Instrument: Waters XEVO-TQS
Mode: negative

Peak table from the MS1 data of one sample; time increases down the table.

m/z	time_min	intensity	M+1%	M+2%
136.696	3.70	1.5e6	-	-
283.532	3.74	2.2e6	-	-
134.326	3.74	1.6e6	-	-
206.242	3.74	1.4e6	-	-
311.515	3.77	2.9e6	-	-
311.322	3.77	2.8e6	-	-
219.305	3.77	2.7e6	-	-
154.691	3.77	2.4e6	-	-
218.985	3.77	2.3e6	-	-
168.524	3.77	2.2e6	-	-
297.043	3.77	2.0e6	-	-
296.851	3.77	2.0e6	-	-
296.979	3.77	1.6e6	-	-
314.396	3.77	1.4e6	-	-
314.076	3.77	1.3e6	-	-
313.948	3.81	2.4e6	-	-
282.828	3.81	1.9e6	-	-
296.659	3.81	1.9e6	-	-
136.952	3.81	1.7e6	-	-
255.421	3.81	1.5e6	-	-
116.843	3.84	1.1e6	-	-
311.258	3.87	3.4e6	-	-
313.628	3.87	2.5e6	-	-
313.564	3.87	2.5e6	-	-
310.682	3.87	1.8e6	-	-
136.760	3.87	1.4e6	-	-
154.627	3.91	2.0e6	-	-
194.971	3.91	1.6e6	-	-
297.363	3.94	2.0e6	-	-
255.165	3.94	1.5e6	-	-
297.748	3.94	1.1e6	-	-
339.368	3.98	1.8e6	-	-
255.293	3.98	1.7e6	-	-
233.201	3.98	1.5e6	-	-
212.774	4.01	2.1e6	-	-
155.267	4.01	2.1e6	-	-
134.518	4.01	1.6e6	-	-
335.142	4.01	1.4e6	-	-
224.877	4.01	1.3e6	-	-
293.009	4.04	2.2e6	-	-
338.920	4.04	1.9e6	-	-
293.201	4.04	1.7e6	-	-
311.386	4.04	1.5e6	-	-
335.206	4.04	1.3e6	-	-
207.971	4.04	1.3e6	-	-
292.817	4.08	2.3e6	-	-
283.404	4.08	1.6e6	-	-
339.304	4.08	1.5e6	-	-
334.950	4.08	1.4e6	-	-
339.112	4.08	1.4e6	-	-
297.427	4.08	1.4e6	-	-
282.892	4.11	2.6e6	-	-
134.838	4.11	2.3e6	-	-
314.140	4.11	1.7e6	-	-
339.432	4.11	1.6e6	-	-
325.665	4.11	1.5e6	-	-
146.494	4.11	1.5e6	-	-
335.078	4.11	1.5e6	-	-
311.515	4.11	1.4e6	-	-
293.329	4.11	1.3e6	-	-
173.262	4.15	5.1e6	-	-
314.012	4.15	2.1e6	-	-
116.971	4.15	2.0e6	-	-
255.357	4.15	1.9e6	-	-
195.099	4.15	1.9e6	-	-
236.211	4.15	1.9e6	-	-
283.788	4.15	1.6e6	-	-
254.909	4.15	1.6e6	-	-
174.799	4.15	1.5e6	-	-
207.331	4.15	1.2e6	-	-
97.118	4.18	1.8e6	-	-
292.689	4.18	1.7e6	-	-
154.627	4.18	1.5e6	-	-
334.566	4.18	1.4e6	-	-
60.868	4.21	7.5e6	-	-
172.878	4.21	5.9e6	-	-
154.883	4.21	2.1e6	-	-
218.857	4.21	2.0e6	-	-
61.060	4.25	6.6e6	-	-
61.188	4.25	6.0e6	-	-
283.340	4.25	1.9e6	-	-
212.646	4.25	1.6e6	-	-
207.843	4.25	1.6e6	-	-
154.755	4.28	2.3e6	-	-
219.177	4.28	2.2e6	-	-
207.715	4.28	1.2e6	-	-
207.907	4.32	1.6e6	-	-
339.048	4.32	1.5e6	-	-
137.720	4.32	1.3e6	-	-
212.902	4.35	2.0e6	-	-
232.433	4.35	1.6e6	-	-
96.989	4.38	2.4e6	-	-
296.851	4.38	2.2e6	-	-
255.229	4.38	1.9e6	-	-
293.137	4.38	1.8e6	-	-
339.368	4.38	1.7e6	-	-
311.450	4.38	1.7e6	-	-
233.201	4.38	1.5e6	-	-
296.723	4.38	1.4e6	-	-
207.074	4.38	1.3e6	-	-
136.696	4.42	2.2e6	-	-
325.730	4.42	1.9e6	-	-
325.473	4.45	3.1e6	-	-
154.947	4.45	2.3e6	-	-
255.293	4.45	1.7e6	-	-
137.080	4.45	1.6e6	-	-
219.498	4.45	1.6e6	-	-
235.891	4.45	1.5e6	-	-
138.105	4.45	1.2e6	-	-
155.075	4.49	2.3e6	-	-
338.792	4.49	1.8e6	-	-
60.420	4.52	2.4e6	-	-
168.460	4.52	1.4e6	-	-
314.204	4.55	2.2e6	-	-
213.158	4.55	1.6e6	-	-
218.793	4.59	2.3e6	-	-
195.035	4.59	1.4e6	-	-
94.620	4.62	4.8e6	-	-
297.684	4.62	2.3e6	-	-
146.430	4.62	1.5e6	-	-
135.287	4.66	1.9e6	-	-
314.396	4.66	1.9e6	-	-
254.845	4.66	1.7e6	-	-
213.222	4.69	2.8e6	-	-
123.759	4.69	2.4e6	-	-
207.267	4.69	1.8e6	-	-
204.257	4.69	1.7e6	-	-
172.622	4.72	3.8e6	-	-
325.601	4.72	2.9e6	-	-
313.756	4.72	2.2e6	-	-
235.186	4.72	2.1e6	-	-
334.822	4.72	1.7e6	-	-
236.851	4.72	1.5e6	-	-
208.163	4.72	1.4e6	-	-
297.427	4.72	1.4e6	-	-
172.942	4.76	5.0e6	-	-
146.814	4.76	3.1e6	-	-
132.405	4.76	2.2e6	-	-
154.627	4.76	2.0e6	-	-
230.704	4.76	1.9e6	-	-
315.292	4.76	1.7e6	-	-
282.764	4.76	1.6e6	-	-
223.660	4.76	1.5e6	-	-
295.058	4.76	1.5e6	-	-
230.512	4.76	1.1e6	-	-
61.253	4.79	5.1e6	-	-
205.922	4.79	4.6e6	-	-
232.945	4.79	3.3e6	-	-
172.494	4.79	3.3e6	-	-
313.628	4.79	2.8e6	-	-
314.076	4.79	2.3e6	-	-
219.049	4.79	2.1e6	-	-
295.955	4.79	1.9e6	-	-
315.356	4.79	1.8e6	-	-
223.788	4.79	1.7e6	-	-
206.818	4.79	1.7e6	-	-
293.137	4.83	1.2e7	-	-
293.073	4.83	1.2e7	-	-
292.817	4.83	1.1e7	-	-
293.201	4.83	9.4e6	-	-
293.457	4.83	7.6e6	-	-
293.265	4.83	7.2e6	-	-
293.009	4.83	6.8e6	-	-
292.753	4.83	5.8e6	-	-
293.393	4.83	5.0e6	-	-
292.689	4.83	4.3e6	-	-
235.891	4.83	4.2e6	-	-
236.211	4.83	4.0e6	-	-
219.113	4.83	3.6e6	-	-
235.955	4.83	3.2e6	-	-
221.483	4.83	3.0e6	-	-
219.241	4.83	2.7e6	-	-
236.083	4.83	2.6e6	-	-
221.419	4.83	2.5e6	-	-
221.034	4.83	2.5e6	-	-
221.611	4.83	2.4e6	-	-
311.130	4.83	2.4e6	-	-
221.547	4.83	2.4e6	-	-
206.882	4.83	2.4e6	-	-
218.985	4.83	2.3e6	-	-
207.395	4.83	2.1e6	-	-
296.659	4.83	2.1e6	-	-
282.892	4.83	1.9e6	-	-
154.947	4.83	1.9e6	-	-
235.635	4.83	1.8e6	-	-
236.659	4.83	1.6e6	-	-
294.226	4.83	1.4e6	-	-
292.881	4.86	6.4e6	-	-
293.585	4.86	5.2e6	-	-
172.814	4.86	4.9e6	-	-
203.488	4.86	3.0e6	-	-
294.738	4.86	2.5e6	-	-
294.162	4.86	2.5e6	-	-
294.418	4.86	2.5e6	-	-
235.827	4.86	2.5e6	-	-
221.291	4.86	2.4e6	-	-
294.674	4.86	2.1e6	-	-
311.579	4.86	2.1e6	-	-
295.122	4.86	2.1e6	-	-
234.546	4.86	2.1e6	-	-
